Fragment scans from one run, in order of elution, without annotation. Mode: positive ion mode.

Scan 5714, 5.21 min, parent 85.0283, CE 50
m/z (Th)	Rel. Int.
50.4474	5
85.0283	100

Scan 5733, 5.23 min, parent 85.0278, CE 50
m/z (Th)	Rel. Int.
51.9998	4
57.0335	8
81.0156	5
85.0283	100

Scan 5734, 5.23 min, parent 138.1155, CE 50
m/z (Th)	Rel. Int.
43.9412	15
87.0407	14
91.1067	100
92.1099	25

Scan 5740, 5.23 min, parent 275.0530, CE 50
m/z (Th)	Rel. Int.
78.3415	97
119.7944	88
123.2607	81
148.0895	100
181.9385	80
206.1785	95

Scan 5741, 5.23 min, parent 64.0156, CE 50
m/z (Th)	Rel. Int.
49.7441	100

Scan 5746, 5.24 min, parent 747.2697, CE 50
m/z (Th)	Rel. Int.
104.0627	8
170.9449	8
483.1252	19
497.1433	32
498.1513	39
557.1619	73
616.1766	100

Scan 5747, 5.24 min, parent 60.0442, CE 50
m/z (Th)	Rel. Int.
42.0338	1
43.0178	35
60.0443	100

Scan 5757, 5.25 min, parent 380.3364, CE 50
m/z (Th)	Rel. Int.
65.8627	100
101.0613	82
112.4448	96
145.2456	90

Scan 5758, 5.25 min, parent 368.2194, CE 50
m/z (Th)	Rel. Int.
51.4522	80
53.1650	100
54.8702	82
55.0240	77
59.9498	89
77.3374	91
103.9565	96
125.2240	79

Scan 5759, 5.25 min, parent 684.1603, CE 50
m/z (Th)	Rel. Int.
103.3018	100
272.6462	89
349.9878	98

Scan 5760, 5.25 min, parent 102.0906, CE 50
m/z (Th)	Rel. Int.
58.0650	100
80.0148	90
90.9153	82

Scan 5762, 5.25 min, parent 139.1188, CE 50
m/z (Th)	Rel. Int.
46.0643	3
47.0531	10
74.0866	4
92.1101	100
139.1218	11

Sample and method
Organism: Homo sapiens (uninfected)
Instrument: Thermo Orbitrap Exploris 240
Health: uninfected
Material: red blood cells
Time: 12 h
Dose: 41 µM
This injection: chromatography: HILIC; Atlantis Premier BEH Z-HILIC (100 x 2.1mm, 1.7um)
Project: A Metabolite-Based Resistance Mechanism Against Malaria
